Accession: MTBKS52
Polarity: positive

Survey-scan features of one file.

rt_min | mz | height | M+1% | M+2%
7.15 | 163.042 | 1.8e1 | - | -
7.15 | 309.112 | 4.1e0 | - | -
7.16 | 158.008 | 1.4e1 | - | -
7.17 | 424.166 | 7.1e0 | - | -
7.19 | 149.132 | 1.6e1 | - | -
7.19 | 143.042 | 5.2e0 | - | -
7.20 | 112.968 | 1.0e1 | - | -
7.20 | 325.106 | 7.1e0 | - | -
7.20 | 169.980 | 2.3e1 | - | -
7.21 | 661.277 | 9.0e0 | - | -
7.21 | 135.124 | 7.1e0 | - | -
7.21 | 275.891 | 4.1e0 | - | -
7.23 | 201.012 | 1.1e1 | - | -
7.23 | 165.989 | 6.1e0 | - | -
7.23 | 277.064 | 3.0e0 | - | -
7.24 | 111.520 | 1.5e1 | - | -
7.24 | 199.979 | 6.1e0 | - | -
7.25 | 143.958 | 1.2e1 | - | -
7.26 | 130.005 | 6.1e0 | - | -
7.27 | 112.983 | 4.1e0 | - | -
7.28 | 111.984 | 2.8e1 | - | -
7.28 | 112.516 | 1.0e1 | - | -
7.28 | 143.043 | 5.1e0 | - | -
7.28 | 102.012 | 5.1e0 | - | -
7.29 | 156.963 | 1.4e1 | - | -
7.29 | 140.999 | 1.1e1 | - | -
7.30 | 102.016 | 6.5e0 | - | -
7.31 | 201.006 | 1.0e1 | - | -
7.31 | 153.958 | 4.1e0 | - | -
7.32 | 112.019 | 3.2e1 | - | -
7.32 | 130.008 | 8.1e0 | - | -
7.32 | 100.011 | 6.1e0 | - | -
7.33 | 116.980 | 3.0e0 | - | -
7.36 | 110.019 | 2.5e1 | - | -
7.36 | 158.006 | 1.4e1 | - | -
7.36 | 117.935 | 6.1e0 | - | -
7.37 | 154.988 | 1.6e1 | - | -
7.37 | 199.991 | 1.0e1 | - | -
7.37 | 142.965 | 6.1e0 | - | -
7.37 | 303.882 | 1.1e1 | - | -
7.37 | 111.521 | 9.1e0 | - | -
7.37 | 188.966 | 3.0e0 | - | -
7.41 | 115.966 | 2.1e1 | - | -
7.41 | 258.889 | 1.1e1 | - | -
7.41 | 201.015 | 6.7e0 | - | -
7.41 | 166.003 | 3.0e0 | - | -
7.42 | 599.163 | 1.0e1 | - | -
7.42 | 169.980 | 2.1e1 | - | -
7.42 | 157.999 | 1.6e1 | - | -
7.42 | 112.962 | 9.1e0 | - | -
7.42 | 102.014 | 7.1e0 | - | -
7.42 | 214.176 | 4.1e0 | - | -
7.43 | 112.015 | 2.5e1 | - | -
7.44 | 226.172 | 6.1e0 | - | -
7.46 | 139.986 | 1.7e1 | - | -
7.46 | 185.985 | 6.1e0 | - | -
7.47 | 111.985 | 2.7e1 | - | -
7.48 | 147.118 | 2.2e1 | - | -
7.48 | 154.992 | 1.9e1 | - | -
7.48 | 117.959 | 8.3e0 | - | -
7.48 | 258.894 | 1.1e1 | - | -
7.49 | 238.069 | 1.9e1 | - | -
7.49 | 171.993 | 1.3e1 | - | -
7.49 | 184.977 | 1.2e1 | - | -
7.50 | 165.130 | 2.9e1 | - | -
7.50 | 105.070 | 3.0e0 | - | -
7.51 | 111.980 | 2.0e1 | - | -
7.51 | 140.999 | 6.8e0 | - | -
7.52 | 105.070 | 3.0e0 | - | -
7.53 | 154.997 | 1.7e1 | - | -
7.53 | 121.101 | 5.1e0 | - | -
7.53 | 323.085 | 2.2e1 | - | -
7.53 | 100.009 | 6.1e0 | - | -
7.54 | 158.004 | 1.5e1 | - | -
7.54 | 167.145 | 1.5e1 | - | -
7.54 | 386.165 | 1.1e1 | - | -
7.55 | 159.119 | 1.5e1 | - | -
7.56 | 296.228 | 2.6e1 | - | -
7.56 | 126.975 | 5.6e0 | - | -
7.57 | 717.408 | 1.5e1 | - | -
7.57 | 383.179 | 3.0e0 | - | -
7.58 | 140.993 | 8.1e0 | - | -
7.59 | 113.016 | 8.1e0 | - | -
7.59 | 1461.594 | 3.0e0 | - | -
7.60 | 115.967 | 1.8e1 | - | -
7.60 | 111.522 | 1.2e1 | - | -
7.60 | 123.118 | 4.1e0 | - | -
7.61 | 127.073 | 3.7e0 | - | -
7.62 | 138.975 | 7.1e0 | - | -
7.63 | 353.236 | 3.1e1 | - | -
7.64 | 167.145 | 1.1e1 | - | -
7.64 | 485.247 | 3.0e1 | - | -
7.64 | 149.137 | 2.1e1 | - | -
7.64 | 135.118 | 1.7e1 | - | -
7.65 | 105.071 | 1.3e1 | - | -
7.65 | 602.302 | 9.1e0 | - | -
7.66 | 601.321 | 2.5e1 | - | -
7.66 | 750.312 | 1.4e1 | - | -
7.67 | 154.993 | 1.6e1 | - | -
7.67 | 198.162 | 1.2e1 | - | -
7.68 | 133.102 | 2.1e1 | - | -
7.68 | 149.133 | 1.8e1 | - | -
7.69 | 169.983 | 1.4e1 | - | -
7.69 | 171.995 | 1.1e1 | - | -
7.69 | 102.093 | 6.1e0 | - | -
7.69 | 790.081 | 4.7e0 | - | -
7.70 | 112.015 | 3.6e1 | - | -
7.70 | 119.086 | 2.1e1 | - | -
7.70 | 239.075 | 1.7e1 | - | -
7.70 | 113.015 | 8.1e0 | - | -
7.70 | 145.931 | 1.0e1 | - | -
7.71 | 140.995 | 5.8e0 | - | -
7.72 | 131.974 | 5.1e0 | - | -
7.72 | 100.015 | 5.1e0 | - | -
7.73 | 273.083 | 1.9e1 | - | -
7.74 | 111.519 | 1.4e1 | - | -
7.74 | 185.983 | 5.1e0 | - | -
7.75 | 114.969 | 8.1e0 | - | -
7.76 | 184.981 | 1.6e1 | - | -
7.77 | 154.995 | 2.6e1 | - | -
7.77 | 110.516 | 4.1e0 | - | -
7.78 | 171.994 | 1.9e1 | - | -
7.78 | 139.994 | 1.9e1 | - | -
7.78 | 164.003 | 3.0e0 | - | -
7.80 | 130.010 | 1.1e1 | - | -
7.81 | 139.987 | 2.0e1 | - | -
7.81 | 145.927 | 1.5e1 | - | -
7.81 | 141.002 | 1.0e1 | - | -
7.81 | 143.043 | 3.2e0 | - | -
7.81 | 524.246 | 3.0e0 | - | -
7.82 | 449.331 | 2.0e0 | - | -
7.83 | 171.991 | 1.3e1 | - | -
7.83 | 114.973 | 8.8e0 | - | -
7.83 | 144.989 | 6.1e0 | - | -
7.83 | 109.023 | 3.0e0 | - | -
7.84 | 201.013 | 8.1e0 | - | -
7.84 | 137.989 | 8.1e0 | - | -
7.85 | 112.956 | 1.3e1 | - | -
7.86 | 241.886 | 1.9e1 | - | -
7.86 | 149.961 | 6.6e0 | - | -
7.87 | 680.257 | 1.4e1 | - | -
7.87 | 156.963 | 1.1e1 | - | -
7.87 | 124.958 | 4.1e0 | - | -
7.88 | 485.298 | 1.0e1 | - | -
7.89 | 171.997 | 1.6e1 | - | -
7.89 | 127.038 | 7.1e0 | - | -
7.89 | 249.075 | 4.1e0 | - | -
7.90 | 110.018 | 2.7e1 | - | -
7.90 | 283.249 | 2.1e1 | - | -
7.90 | 138.981 | 5.3e0 | - | -
7.91 | 531.293 | 3.7e1 | - | -
7.91 | 299.238 | 1.8e1 | - | -
7.91 | 100.011 | 7.1e0 | - | -
7.91 | 102.031 | 5.1e0 | - | -
7.91 | 417.225 | 4.1e0 | - | -
7.91 | 140.998 | 7.1e0 | - | -
7.92 | 113.013 | 8.1e0 | - | -
7.93 | 607.319 | 1.8e1 | - | -
7.93 | 111.520 | 1.6e1 | - | -
7.93 | 513.291 | 1.5e1 | - | -
7.93 | 640.251 | 1.2e1 | - | -
7.93 | 126.950 | 5.1e0 | - | -
7.94 | 115.965 | 2.0e1 | - | -
7.94 | 201.009 | 9.2e0 | - | -
7.95 | 547.294 | 1.6e1 | - | -
7.95 | 684.248 | 9.1e0 | - | -
7.95 | 100.006 | 5.1e0 | - | -
7.96 | 236.937 | 9.1e0 | - | -
7.97 | 531.294 | 2.5e1 | - | -
7.97 | 684.234 | 1.0e1 | - | -
7.97 | 110.519 | 5.1e0 | - | -
7.97 | 300.251 | 3.0e0 | - | -
7.97 | 157.997 | 1.4e1 | - | -
7.97 | 637.242 | 6.1e0 | - | -
7.97 | 685.262 | 4.1e0 | - | -
7.98 | 113.018 | 1.4e1 | - | -
7.98 | 176.971 | 5.1e0 | - | -
7.99 | 112.514 | 6.9e0 | - | -
7.99 | 110.523 | 5.1e0 | - | -
8.00 | 111.982 | 2.4e1 | - | -
8.02 | 145.930 | 1.3e1 | - | -
8.02 | 236.940 | 6.1e0 | - | -
8.02 | 114.015 | 3.0e0 | - | -
8.02 | 127.976 | 3.0e0 | - | -
8.02 | 165.991 | 6.7e0 | - | -
8.03 | 187.959 | 7.1e0 | - | -
8.03 | 682.265 | 7.1e0 | - | -
8.04 | 531.308 | 1.3e1 | - | -
8.05 | 283.245 | 1.4e1 | - | -
8.05 | 102.029 | 9.8e0 | - | -
8.05 | 114.974 | 9.8e0 | - | -
8.06 | 100.009 | 5.1e0 | - | -
8.08 | 169.980 | 2.2e1 | - | -
8.08 | 109.020 | 3.0e0 | - | -
8.08 | 143.034 | 3.0e0 | - | -
8.09 | 182.980 | 1.9e1 | - | -
8.09 | 143.963 | 1.7e1 | - | -
8.09 | 102.096 | 1.3e1 | - | -
8.09 | 101.505 | 4.1e0 | - | -
8.10 | 116.969 | 4.1e0 | - | -
